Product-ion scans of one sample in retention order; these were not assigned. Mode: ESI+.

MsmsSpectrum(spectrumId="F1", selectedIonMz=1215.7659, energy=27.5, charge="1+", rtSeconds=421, peak_mz=[1215.776,91.950,135.087,937.560,703.427,418.509,429.025,248.871], h=[100.0,7.7,6.0,4.8,3.7,2.6,2.5,2.5])

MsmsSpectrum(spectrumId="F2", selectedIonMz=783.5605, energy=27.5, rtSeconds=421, peak_mz=[184.074,185.078,186.079,91.950,111.957,118.083], h=[100.0,26.4,21.3,17.1,5.1,4.8])

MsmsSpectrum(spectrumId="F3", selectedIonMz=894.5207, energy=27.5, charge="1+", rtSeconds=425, peak_mz=[643.470,146.982,86.097,767.454,91.949,621.491,663.404,91.954,152.176], h=[100.0,46.8,38.2,25.4,14.7,13.5,12.2,9.7,6.7])

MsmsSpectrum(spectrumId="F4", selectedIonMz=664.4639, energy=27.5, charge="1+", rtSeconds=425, peak_mz=[540.477,664.458,409.318,91.949,76.979], h=[100.0,36.9,23.6,21.9,15.5])

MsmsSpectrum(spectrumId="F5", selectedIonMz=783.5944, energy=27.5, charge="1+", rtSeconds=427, peak_mz=[184.074,185.078,91.953,186.078,86.097,483.203,252.750,416.073,146.981,54.952,81.978], h=[100.0,30.1,21.5,13.2,9.4,7.8,7.5,7.3,7.0,6.3,5.8])

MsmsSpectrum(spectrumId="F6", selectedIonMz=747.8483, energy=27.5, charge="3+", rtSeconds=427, peak_mz=[309.280,310.282,1247.069,299.066,669.994,244.161,189.205,297.697], h=[100.0,10.6,7.2,6.2,6.2,5.3,5.3,5.0])

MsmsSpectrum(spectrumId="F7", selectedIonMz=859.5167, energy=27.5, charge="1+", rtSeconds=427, peak_mz=[540.478,664.464,91.953,146.982,149.989,86.097,500.887,184.075,235.128,234.091,329.251,125.884], h=[100.0,56.5,54.8,27.9,18.1,16.6,16.6,16.5,16.1,15.5,15.5,13.7])

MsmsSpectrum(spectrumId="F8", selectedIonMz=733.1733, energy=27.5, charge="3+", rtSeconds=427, peak_mz=[309.279,184.073,310.282,713.582,654.409,361.562,501.486,173.779,166.131,192.310,153.175], h=[100.0,19.8,19.4,10.9,10.6,10.5,9.0,6.7,6.6,6.6,5.9])

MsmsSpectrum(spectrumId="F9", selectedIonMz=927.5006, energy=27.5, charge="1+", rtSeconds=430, peak_mz=[540.478,91.952,664.465,723.541,286.989,86.097,264.253,197.172,240.107,127.959,130.168,67.893,82.112], h=[100.0,94.7,79.8,60.3,31.5,29.9,22.2,21.1,20.7,20.2,19.2,19.0,17.4])

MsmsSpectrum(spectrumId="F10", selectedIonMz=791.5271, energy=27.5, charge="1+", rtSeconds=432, peak_mz=[540.477,664.470,86.097,146.982,91.949,723.541,540.398,91.955,60.053,496.280,285.956,590.548,695.731,513.822], h=[100.0,54.4,22.0,19.5,18.3,11.7,7.8,6.3,5.5,4.7,4.5,4.4,4.3,3.9])

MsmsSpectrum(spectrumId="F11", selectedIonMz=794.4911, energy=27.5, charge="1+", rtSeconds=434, peak_mz=[146.982,543.441,91.952,86.097,521.460,184.075,726.507,667.434,611.465,561.657,595.193], h=[100.0,64.8,38.1,31.1,28.9,28.2,26.4,24.4,14.5,12.1,12.0])

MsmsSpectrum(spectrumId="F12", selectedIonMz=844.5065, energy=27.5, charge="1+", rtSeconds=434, peak_mz=[593.455,146.982,86.097,717.447,184.073,776.520,571.472,91.948,91.954,65.939,363.733,331.124,224.779], h=[100.0,51.7,36.1,29.7,26.7,13.4,11.0,10.8,9.6,5.5,5.4,4.9,4.8])

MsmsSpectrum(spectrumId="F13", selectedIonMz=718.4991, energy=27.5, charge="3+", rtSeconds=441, peak_mz=[309.279,309.311,1041.467,310.281,758.423,320.472,381.749,184.074,200.041,175.097], h=[100.0,11.5,10.7,10.1,9.3,7.9,7.5,6.5,6.3,5.8])

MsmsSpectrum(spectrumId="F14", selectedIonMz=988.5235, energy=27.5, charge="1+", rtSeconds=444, peak_mz=[669.489,146.983,793.475,91.953,86.097,674.778,214.126,228.263,791.298,635.177,660.954,383.152,180.791,390.748], h=[100.0,35.5,34.5,33.5,22.1,12.0,11.6,11.5,11.5,11.2,10.4,10.1,9.7,9.6])

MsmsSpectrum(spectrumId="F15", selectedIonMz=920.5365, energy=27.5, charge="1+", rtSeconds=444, peak_mz=[669.487,146.982,86.097,793.483,852.553,91.953,647.499,489.238], h=[100.0,41.9,25.6,23.6,11.0,8.6,6.3,3.3])

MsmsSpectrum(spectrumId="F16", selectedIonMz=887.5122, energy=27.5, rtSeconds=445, peak_mz=[619.471,91.951,146.982,413.211,329.286,393.317,443.526,86.097,320.275,185.007,87.955,66.036,61.919], h=[100.0,64.6,37.0,24.0,23.4,21.4,20.9,20.9,20.2,19.1,17.9,17.7,16.4])

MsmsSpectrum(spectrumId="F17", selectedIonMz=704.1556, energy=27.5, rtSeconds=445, peak_mz=[184.074,86.097], h=[100.0,3.7])

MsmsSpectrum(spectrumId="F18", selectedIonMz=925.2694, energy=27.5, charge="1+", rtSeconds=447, peak_mz=[91.951,359.030,549.931,187.090,181.153,91.058], h=[100.0,36.1,21.0,20.2,17.8,16.7])

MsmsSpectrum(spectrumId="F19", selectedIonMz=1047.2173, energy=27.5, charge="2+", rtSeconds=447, peak_mz=[309.279,310.282,1159.948,723.063,457.270,781.571,989.887,177.113,250.870,200.525,187.307,183.852], h=[100.0,12.0,11.3,9.3,8.9,8.8,8.7,8.1,7.1,5.9,5.7,5.6])

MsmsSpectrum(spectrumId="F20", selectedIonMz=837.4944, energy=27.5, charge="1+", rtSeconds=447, peak_mz=[146.982,569.454,91.952,752.512,86.097,693.439,547.474,249.782,231.071,167.006,143.011,131.842,139.999,61.022], h=[100.0,98.5,88.0,55.6,45.5,36.6,32.4,30.8,26.9,23.3,22.6,22.2,20.1,18.8])

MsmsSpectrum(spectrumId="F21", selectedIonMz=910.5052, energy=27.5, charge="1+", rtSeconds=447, peak_mz=[91.952,669.481,146.982,86.097,466.771,155.942,115.888,712.315,133.064,399.714,79.932,173.095], h=[100.0,85.9,45.1,36.8,26.1,23.3,23.3,20.8,19.7,19.2,18.3,17.8])

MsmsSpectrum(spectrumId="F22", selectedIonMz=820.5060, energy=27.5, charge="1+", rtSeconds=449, peak_mz=[146.982,569.455,86.097,547.474,693.449,752.526,91.950,637.483,465.239,109.102], h=[100.0,72.9,39.2,31.9,29.8,27.3,6.9,4.1,3.5,3.0])

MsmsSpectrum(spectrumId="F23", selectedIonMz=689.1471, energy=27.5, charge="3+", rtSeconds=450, peak_mz=[184.074,309.281,310.284,1757.797,486.651,951.284,415.005], h=[100.0,15.7,5.3,4.5,4.4,4.2,3.7])

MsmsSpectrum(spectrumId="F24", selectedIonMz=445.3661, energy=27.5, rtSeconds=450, peak_mz=[139.076,91.954,445.368,81.070,122.111,165.055,135.130], h=[100.0,56.6,42.6,40.5,38.6,37.9,32.4])

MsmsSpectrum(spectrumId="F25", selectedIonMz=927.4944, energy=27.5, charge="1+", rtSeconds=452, peak_mz=[286.992,91.952,193.956,765.462,65.992,695.453,449.819,276.811,344.162,124.951,99.110], h=[100.0,34.8,15.2,13.0,12.7,12.3,12.0,11.9,11.1,10.8,10.6])

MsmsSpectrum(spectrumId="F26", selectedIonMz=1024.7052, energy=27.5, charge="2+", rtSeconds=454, peak_mz=[309.279,310.285,753.533,1032.572,619.921,1001.446,158.248,151.629], h=[100.0,16.0,9.9,9.2,8.0,7.9,4.7,3.9])

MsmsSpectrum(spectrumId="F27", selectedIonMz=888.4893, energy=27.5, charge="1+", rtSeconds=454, peak_mz=[146.982,91.950,569.457,86.097,547.473,693.445,594.393,337.819,245.224,190.969,260.053,163.018], h=[100.0,96.6,59.2,51.1,32.2,27.1,25.6,23.6,23.1,22.1,21.9,19.9])

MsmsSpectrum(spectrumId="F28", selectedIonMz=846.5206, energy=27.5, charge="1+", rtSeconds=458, peak_mz=[146.982,595.472,86.097,719.465,778.537,573.489,91.953,465.238], h=[100.0,94.9,37.6,33.7,25.2,24.1,6.9,3.7])

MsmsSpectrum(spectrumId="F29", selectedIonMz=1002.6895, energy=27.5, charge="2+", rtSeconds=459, peak_mz=[309.279,310.284,1347.166,1813.386,1320.704,1018.340,325.743,378.620,273.073,225.920,220.917,170.769,161.271], h=[100.0,17.3,12.3,8.5,8.2,6.9,6.2,6.2,6.1,5.4,5.3,5.0,4.3])

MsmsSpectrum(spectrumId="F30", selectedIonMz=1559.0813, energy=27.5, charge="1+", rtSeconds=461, peak_mz=[146.982,645.488,619.477,646.495,828.565,769.485,184.074,347.881,516.851,115.840,192.810,166.028,131.280], h=[100.0,74.2,69.2,66.7,52.2,43.3,42.7,36.6,35.8,25.4,25.2,24.1,18.9])

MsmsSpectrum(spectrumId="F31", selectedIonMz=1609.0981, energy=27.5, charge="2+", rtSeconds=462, peak_mz=[645.492,769.481,828.551,619.470,646.495,595.475,3159.753,2920.067,829.560,719.467,744.466,2996.454,802.545,1848.870], h=[100.0,57.2,49.8,43.7,42.7,38.4,28.1,27.2,26.8,25.9,25.7,22.9,22.2,22.1])

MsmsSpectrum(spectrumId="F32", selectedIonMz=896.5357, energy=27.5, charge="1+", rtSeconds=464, peak_mz=[645.487,146.982,86.097,769.480,828.552,623.504,337.273], h=[100.0,49.7,25.5,24.2,13.2,8.0,5.1])

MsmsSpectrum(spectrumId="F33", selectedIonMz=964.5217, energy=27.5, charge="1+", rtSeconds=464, peak_mz=[645.487,146.982,769.477,86.097,828.550,91.954,91.948,846.134,560.906,623.505,699.435,83.959,180.077,654.033], h=[100.0,44.4,33.6,28.3,15.7,13.5,13.1,7.2,7.2,7.1,6.9,6.8,6.8,6.7])

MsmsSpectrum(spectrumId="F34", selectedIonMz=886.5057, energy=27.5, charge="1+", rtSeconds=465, peak_mz=[645.486,146.983,91.951,86.097,769.477,828.547,694.847,456.020,145.975], h=[100.0,39.1,34.5,31.3,29.9,23.7,9.7,9.4,8.5])

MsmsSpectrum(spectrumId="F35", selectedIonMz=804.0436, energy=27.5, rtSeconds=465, peak_mz=[184.074,146.982,620.477,86.097,91.951], h=[100.0,15.1,13.5,11.3,4.7])

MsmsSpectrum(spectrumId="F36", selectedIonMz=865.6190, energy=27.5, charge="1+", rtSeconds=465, peak_mz=[184.074,91.954,91.949,810.144,323.117,318.692,315.880,369.321,542.461,285.147,441.258,230.822,98.916,67.947], h=[100.0,32.1,30.8,23.1,20.8,20.0,19.3,19.2,19.0,18.7,18.1,17.8,17.3,16.5])

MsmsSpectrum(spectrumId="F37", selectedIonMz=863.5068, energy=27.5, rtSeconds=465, peak_mz=[91.950,146.982,595.471,719.459,86.097,573.490,778.531,842.310,145.821,411.062,262.872], h=[100.0,72.3,70.7,49.2,40.3,27.0,24.9,22.9,21.2,20.6,20.1])

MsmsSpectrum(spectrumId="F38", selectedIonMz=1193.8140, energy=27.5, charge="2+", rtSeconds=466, peak_mz=[645.490,619.472,769.478,2370.886,646.490,1949.354,749.630,633.896,792.963,353.262,290.307,181.910,173.408], h=[100.0,69.1,50.6,46.7,44.8,41.9,40.0,37.1,34.6,30.7,29.5,23.1,19.0])

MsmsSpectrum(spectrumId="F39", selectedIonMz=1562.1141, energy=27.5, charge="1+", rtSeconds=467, peak_mz=[184.074,645.487,646.494,185.077,146.982,770.491,125.000,777.781,748.996], h=[100.0,13.7,6.8,6.1,4.4,4.1,3.8,3.7,3.2])

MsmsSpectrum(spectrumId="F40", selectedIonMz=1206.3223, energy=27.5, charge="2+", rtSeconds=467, peak_mz=[645.487,595.475,778.543,828.559,769.485,646.491,719.468,1623.268,829.561,770.485,596.475,546.614,283.884,228.901], h=[100.0,43.0,42.8,42.5,33.9,31.9,23.4,16.3,12.7,12.7,12.1,10.9,8.9,7.4])

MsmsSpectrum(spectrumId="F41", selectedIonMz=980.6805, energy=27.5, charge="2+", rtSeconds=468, peak_mz=[309.280,1960.576,354.689,1059.663,746.753,450.310,318.175,304.396], h=[100.0,9.6,7.7,7.5,7.2,6.8,6.3,6.3])

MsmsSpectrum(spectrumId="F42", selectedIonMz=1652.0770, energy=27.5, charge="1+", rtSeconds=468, peak_mz=[646.494,1352.592,146.982,645.485,1100.248,792.368,431.941,476.904,293.309,189.693,188.545,131.409], h=[100.0,92.0,90.9,88.5,80.6,78.2,71.5,64.6,62.9,61.5,54.9,37.8])

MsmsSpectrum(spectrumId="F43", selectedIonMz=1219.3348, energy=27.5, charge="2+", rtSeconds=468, peak_mz=[645.493,646.495,829.562,619.471,828.551,1115.123,2339.038,769.488,620.982,969.700,802.537,620.478,909.673,464.981], h=[100.0,70.3,39.8,39.0,38.9,38.5,36.7,34.3,33.3,32.7,31.4,30.5,30.2,27.6])

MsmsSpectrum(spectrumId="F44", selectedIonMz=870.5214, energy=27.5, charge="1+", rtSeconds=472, peak_mz=[619.471,146.982,86.097,743.459,597.490,802.535,91.949,91.954,485.146,228.289,273.930,221.986,79.994,91.079], h=[100.0,55.8,32.0,24.1,18.1,17.9,13.5,11.7,8.8,7.8,7.6,7.3,7.0,6.9])

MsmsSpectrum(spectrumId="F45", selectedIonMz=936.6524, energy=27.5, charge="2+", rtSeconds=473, peak_mz=[309.279,310.283,133.086,1191.563,299.392,228.188,321.285,251.938,186.335,139.708], h=[100.0,20.5,10.8,9.4,6.3,6.0,6.0,6.0,5.7,5.1])

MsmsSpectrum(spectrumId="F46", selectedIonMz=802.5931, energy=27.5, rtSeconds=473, peak_mz=[619.472,146.982,86.097,184.074,743.460,597.491,313.275,487.225,95.086,619.369], h=[100.0,92.2,45.8,29.2,14.3,13.3,8.1,3.8,3.7,3.1])

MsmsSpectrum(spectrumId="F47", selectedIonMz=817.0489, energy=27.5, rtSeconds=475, peak_mz=[91.950,184.074,514.183,478.546,431.497,457.778,189.914,297.678,60.071], h=[100.0,77.6,29.1,28.4,28.0,26.7,22.6,21.9,19.1])

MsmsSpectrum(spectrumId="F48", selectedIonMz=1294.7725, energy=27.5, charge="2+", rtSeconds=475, peak_mz=[1702.227,622.495,1803.861,804.554,621.487,286.993,1702.700,351.806,270.803,697.755,428.542,600.296,240.629,218.442], h=[100.0,96.6,96.3,93.8,85.8,84.5,83.1,75.0,73.7,73.0,67.0,65.6,58.1,55.5])

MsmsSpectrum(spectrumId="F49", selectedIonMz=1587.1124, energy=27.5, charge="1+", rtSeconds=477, peak_mz=[621.487,146.982,622.491,745.480,804.553,746.484,805.560,599.505,600.508,198.089,184.074,465.240], h=[100.0,60.6,57.3,36.9,28.4,27.4,20.9,15.7,12.2,7.3,7.2,6.3])

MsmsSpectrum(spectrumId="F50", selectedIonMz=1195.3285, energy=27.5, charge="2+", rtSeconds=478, peak_mz=[621.487,804.554,745.480,622.490,805.556,746.485,599.504,465.239,600.508], h=[100.0,57.8,52.0,28.2,22.4,17.9,16.6,5.5,3.6])

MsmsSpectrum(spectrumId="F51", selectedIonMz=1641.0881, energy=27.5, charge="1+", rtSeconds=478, peak_mz=[184.074,621.489,146.982,1425.831,795.397,1139.884,125.000,420.405,458.029,355.273], h=[100.0,5.2,5.1,4.7,4.3,4.1,3.9,3.2,3.0,3.0])

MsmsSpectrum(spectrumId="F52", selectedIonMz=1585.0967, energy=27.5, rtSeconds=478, peak_mz=[621.490,146.982,620.474,619.477,622.490,804.564,1020.511,1213.204,599.516,745.479,184.074,935.205,355.945,192.946], h=[100.0,80.7,42.6,39.6,39.3,34.7,27.7,27.4,27.2,26.8,26.7,23.7,18.7,13.9])

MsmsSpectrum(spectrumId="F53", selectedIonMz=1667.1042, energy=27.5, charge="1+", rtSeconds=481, peak_mz=[184.074,1430.151,621.488,622.498,1298.061,1158.674,146.981,892.028,125.000,416.660], h=[100.0,6.4,6.2,5.7,4.8,4.7,4.7,4.2,3.5,3.3])

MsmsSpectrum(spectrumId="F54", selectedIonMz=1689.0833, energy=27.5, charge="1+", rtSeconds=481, peak_mz=[621.487,146.982,745.481,804.558,184.074,599.507,997.152,923.995,848.415,631.573,398.203,555.272,315.099,127.413], h=[100.0,53.3,42.6,36.2,18.0,14.6,12.2,11.7,10.7,9.4,9.4,9.4,8.8,5.0])

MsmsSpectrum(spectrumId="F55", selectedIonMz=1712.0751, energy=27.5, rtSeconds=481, peak_mz=[621.487,146.982,622.493,745.484,804.562,599.510,805.562,1267.341,530.578,1576.142,1447.217,666.246,1484.643,649.796], h=[100.0,52.2,44.5,40.6,33.8,24.3,22.5,16.6,15.6,15.4,14.5,14.4,14.3,13.2])

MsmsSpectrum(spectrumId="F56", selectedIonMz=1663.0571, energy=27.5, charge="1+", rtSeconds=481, peak_mz=[621.488,146.982,745.483,184.074,622.490,804.553,1034.656,588.646,599.500,595.478,805.570,396.021,726.182,436.150], h=[100.0,69.9,49.3,48.0,36.1,34.3,17.8,17.6,17.4,16.9,16.0,15.9,15.5,13.0])

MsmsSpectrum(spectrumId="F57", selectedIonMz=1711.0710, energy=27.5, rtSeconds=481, peak_mz=[621.487,804.558,745.479,146.982,697.541,1322.024,1361.446,184.072,277.370,255.927,229.273,198.093,189.112,178.978], h=[100.0,38.0,32.4,26.7,18.7,16.7,14.8,11.4,10.8,10.6,10.0,8.9,8.0,8.0])

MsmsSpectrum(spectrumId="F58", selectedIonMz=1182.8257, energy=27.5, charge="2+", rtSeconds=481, peak_mz=[621.486,804.557,595.471,622.490,745.486,805.560,778.535,719.466,746.481,596.473,827.863,195.230,199.407,207.796], h=[100.0,53.4,38.2,36.4,35.0,22.4,18.2,18.0,15.3,15.1,13.7,9.2,9.2,8.4])

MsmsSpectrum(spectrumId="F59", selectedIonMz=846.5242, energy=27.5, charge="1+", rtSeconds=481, peak_mz=[595.472,146.982,719.464,91.953,86.097,778.526,573.488,184.074,825.968,527.575,341.200,436.058,476.981,598.681], h=[100.0,97.8,46.6,39.0,35.6,25.0,24.3,21.0,11.9,11.4,10.9,10.4,10.3,9.8])

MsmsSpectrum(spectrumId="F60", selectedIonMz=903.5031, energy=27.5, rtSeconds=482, peak_mz=[286.991,91.950,903.495,91.956,476.069,309.278,593.472,361.293,137.972,725.920,778.985,729.412,359.974,89.060], h=[100.0,29.8,14.6,14.3,11.5,10.0,9.8,9.6,9.6,9.6,9.5,9.1,8.8,7.4])

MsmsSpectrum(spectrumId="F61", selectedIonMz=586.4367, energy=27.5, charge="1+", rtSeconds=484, peak_mz=[474.314,530.378,418.252,91.952,362.189], h=[100.0,30.7,20.7,12.0,3.6])

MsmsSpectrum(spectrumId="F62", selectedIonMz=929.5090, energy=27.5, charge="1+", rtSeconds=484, peak_mz=[286.991,929.517,91.949,91.955,305.000,840.274,541.876], h=[100.0,19.0,9.1,7.3,6.6,3.5,3.4])

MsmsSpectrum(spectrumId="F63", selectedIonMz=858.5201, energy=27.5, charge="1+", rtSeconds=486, peak_mz=[184.074,283.020,185.078,186.078,86.097,284.024,607.470,91.954], h=[100.0,24.5,23.0,7.4,6.6,5.5,5.4,3.3])

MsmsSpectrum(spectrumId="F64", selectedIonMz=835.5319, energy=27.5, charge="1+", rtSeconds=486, peak_mz=[184.074,185.078,186.078,91.951,86.097,575.512,455.468,821.191,202.148,93.100,236.845], h=[100.0,34.0,17.4,13.9,9.3,7.1,4.5,4.4,4.3,4.0,3.8])

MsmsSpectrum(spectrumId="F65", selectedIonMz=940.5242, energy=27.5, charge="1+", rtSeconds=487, peak_mz=[146.982,621.486,86.097,745.475,804.550,91.955,91.949,645.323,585.479,149.926,210.931,168.827], h=[100.0,81.6,28.9,27.7,24.1,23.2,19.4,11.8,10.4,10.2,9.9,9.8])

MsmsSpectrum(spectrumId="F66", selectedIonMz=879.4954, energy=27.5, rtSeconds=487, peak_mz=[286.991,696.507,146.982,879.488,86.097,91.949,91.955,328.016,305.003,146.909,453.157,437.204,255.846,461.208], h=[100.0,34.3,21.6,17.9,9.4,9.1,6.1,5.1,4.4,4.2,4.1,3.9,3.8,3.6])

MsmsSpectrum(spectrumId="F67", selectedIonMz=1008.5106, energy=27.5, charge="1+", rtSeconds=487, peak_mz=[621.485,91.953,804.551,146.982,599.498,1000.321,745.482,112.151,183.820,177.980,446.090,74.084,106.867], h=[100.0,84.6,83.7,72.6,37.0,35.5,28.7,27.6,26.9,24.9,24.8,22.5,22.4])

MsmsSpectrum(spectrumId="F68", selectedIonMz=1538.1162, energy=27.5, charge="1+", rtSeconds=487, peak_mz=[184.074,608.124,682.956,179.005,463.376,379.713,232.185], h=[100.0,19.8,19.8,17.6,17.2,16.9,16.9])

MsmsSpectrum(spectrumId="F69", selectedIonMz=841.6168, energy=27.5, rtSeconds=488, peak_mz=[91.951,184.075,273.789,165.069,185.864,208.919,325.354,78.889,74.051], h=[100.0,76.9,27.5,25.1,24.4,24.3,24.2,21.6,18.9])

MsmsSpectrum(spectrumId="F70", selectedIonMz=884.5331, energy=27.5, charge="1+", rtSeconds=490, peak_mz=[283.020,184.074,633.487,91.948,91.954,146.983,284.021,602.525,562.654,757.475,185.076,251.186,411.073,127.035], h=[100.0,48.2,21.4,16.1,15.1,13.3,11.7,11.2,8.3,8.2,8.0,7.8,7.8,7.8])

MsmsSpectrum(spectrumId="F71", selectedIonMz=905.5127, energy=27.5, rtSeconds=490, peak_mz=[286.991,91.951,905.516,305.001,563.994,588.494,146.149,158.148,124.148,378.144,454.331,219.136,455.772,599.267], h=[100.0,21.8,20.3,6.1,6.0,5.8,5.3,5.2,5.2,5.2,5.2,4.8,4.7,4.6])

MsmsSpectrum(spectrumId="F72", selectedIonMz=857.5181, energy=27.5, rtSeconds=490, peak_mz=[184.074,283.020,185.077,86.097], h=[100.0,11.9,11.9,5.2])

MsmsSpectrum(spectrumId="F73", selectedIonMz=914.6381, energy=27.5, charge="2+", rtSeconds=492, peak_mz=[595.472,719.470,309.280,914.644,778.536,146.981,817.560,377.220,133.086,216.571,199.460,216.056,127.125,203.753], h=[100.0,84.1,83.6,78.9,67.9,43.1,16.4,14.6,14.3,12.1,10.3,10.3,9.9,9.7])

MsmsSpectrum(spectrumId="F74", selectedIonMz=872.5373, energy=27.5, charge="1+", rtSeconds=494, peak_mz=[146.982,621.488,86.097,745.481,804.553,599.505,91.953,465.235,67.055,496.145,312.295,571.438,691.521,404.040], h=[100.0,96.4,42.0,31.3,21.7,18.2,9.0,5.3,5.0,4.0,3.9,3.6,3.5,3.4])

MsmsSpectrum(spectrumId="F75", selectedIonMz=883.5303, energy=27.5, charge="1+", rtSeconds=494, peak_mz=[283.020,184.074,601.519,91.950,185.078,623.501,86.097,81.070,314.793,599.795,770.209,65.961,220.774,384.030], h=[100.0,60.4,12.8,10.6,7.0,4.8,4.6,4.3,4.1,3.6,3.6,3.4,3.3,3.2])

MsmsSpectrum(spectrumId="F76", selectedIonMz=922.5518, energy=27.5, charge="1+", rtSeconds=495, peak_mz=[671.505,146.982,91.951,86.097,795.491,689.247,500.700,90.977], h=[100.0,43.2,40.0,33.9,18.5,12.8,11.2,8.8])

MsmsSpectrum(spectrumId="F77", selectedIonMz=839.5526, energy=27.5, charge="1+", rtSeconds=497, peak_mz=[91.950,146.982,428.653,650.616,177.066,86.097,115.044,150.027,66.043], h=[100.0,62.5,34.7,28.1,27.9,26.5,26.4,25.1,23.7])

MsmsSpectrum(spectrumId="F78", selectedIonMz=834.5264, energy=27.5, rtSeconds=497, peak_mz=[184.074,185.077,146.982,86.097,186.078,583.472,707.463], h=[100.0,20.1,9.4,8.2,7.4,6.5,3.5])

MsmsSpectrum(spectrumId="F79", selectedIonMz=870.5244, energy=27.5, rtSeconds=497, peak_mz=[222.014,309.279,91.950,162.956,120.967,349.715,184.073,424.449,241.078,86.097,388.458], h=[100.0,48.5,41.3,29.2,24.2,15.6,14.9,14.1,13.8,12.9,12.5])

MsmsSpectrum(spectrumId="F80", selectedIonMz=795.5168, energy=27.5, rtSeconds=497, peak_mz=[184.074,185.078,86.097,91.949], h=[100.0,12.8,5.7,4.2])

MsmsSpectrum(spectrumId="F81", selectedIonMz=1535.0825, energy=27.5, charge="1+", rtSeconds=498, peak_mz=[146.982,596.472,595.471,778.549,720.457,442.029,651.474,291.312,303.577,148.599], h=[100.0,98.6,84.5,39.5,39.0,36.7,35.8,32.0,30.0,29.0])

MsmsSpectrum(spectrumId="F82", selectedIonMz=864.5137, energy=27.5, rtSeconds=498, peak_mz=[91.951,596.473,146.982,184.074,432.240,609.939,240.090,294.327,109.880,369.318], h=[100.0,63.3,59.5,26.1,24.9,23.4,22.7,22.4,21.2,20.6])

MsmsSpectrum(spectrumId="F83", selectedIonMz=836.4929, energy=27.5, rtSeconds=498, peak_mz=[184.074,146.982,595.469,91.950,86.097,186.079,91.955,185.078,224.759,449.205,122.979], h=[100.0,68.8,57.7,43.3,28.7,22.7,20.7,18.1,13.0,11.5,11.3])

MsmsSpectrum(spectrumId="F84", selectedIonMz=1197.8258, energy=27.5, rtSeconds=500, peak_mz=[91.952,564.231,565.236,733.430,219.175,563.227,677.358,621.295,732.416,620.296,220.178,734.426,676.351,790.482], h=[100.0,95.4,86.8,60.4,53.2,49.2,47.6,41.7,41.6,35.9,33.8,33.0,31.3,29.3])

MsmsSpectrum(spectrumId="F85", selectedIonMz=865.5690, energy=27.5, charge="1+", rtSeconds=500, peak_mz=[184.074,91.953,214.027,412.953,562.387,811.960,91.948,520.278,72.892,184.890,178.953], h=[100.0,61.3,21.4,20.9,20.1,19.7,18.3,17.4,16.8,14.1,14.0])

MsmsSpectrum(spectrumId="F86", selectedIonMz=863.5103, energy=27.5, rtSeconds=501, peak_mz=[91.952,419.460,595.467,146.982,334.170,112.934,331.233,123.973], h=[100.0,31.5,31.3,28.1,26.1,23.1,23.0,22.5])

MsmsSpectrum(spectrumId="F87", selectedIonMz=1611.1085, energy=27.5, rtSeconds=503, peak_mz=[184.074,645.487,646.488,146.982,770.482,621.490,769.480,198.090,806.575,622.492,745.481,829.567,125.000,828.559], h=[100.0,25.5,13.3,11.7,10.0,7.5,5.8,4.7,4.3,4.3,4.3,4.0,3.8,3.5])

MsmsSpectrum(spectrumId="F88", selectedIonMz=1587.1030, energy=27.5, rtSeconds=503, peak_mz=[184.074,146.982,646.496,645.490,542.495,1458.363,1245.345,496.874,504.195,1474.870,772.504,366.965,250.952,189.206], h=[100.0,16.2,15.2,13.4,11.8,11.8,9.3,7.9,7.8,7.7,7.5,6.6,6.5,5.5])

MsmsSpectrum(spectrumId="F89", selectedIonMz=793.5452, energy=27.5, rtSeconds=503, peak_mz=[542.492,666.483,146.982,184.074,86.097,91.949,610.490,91.955,588.506,56.083], h=[100.0,69.3,63.7,52.4,39.6,17.0,16.1,15.1,9.7,7.1])

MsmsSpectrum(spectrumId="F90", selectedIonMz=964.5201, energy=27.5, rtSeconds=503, peak_mz=[645.484,91.951,769.474,958.271,86.097,532.419,562.879,178.104,419.354,384.353,70.034], h=[100.0,92.3,36.2,35.4,33.1,27.0,26.0,25.2,24.6,24.2,19.7])

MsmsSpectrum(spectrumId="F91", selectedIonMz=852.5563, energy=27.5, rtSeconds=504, peak_mz=[283.019,184.074,91.953,570.548,819.217,765.091,603.388,597.822,282.861,347.774], h=[100.0,47.4,39.8,16.7,15.2,12.6,11.7,11.5,11.2,11.0])

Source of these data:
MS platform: Thermo Q Exactive Orbitrap
Sample: run type: pooled QC; material: Blood (plasma); chromatography: Reversed phase; Thermo Acclaim C30 (150 x 2.1mm,3um)
Study: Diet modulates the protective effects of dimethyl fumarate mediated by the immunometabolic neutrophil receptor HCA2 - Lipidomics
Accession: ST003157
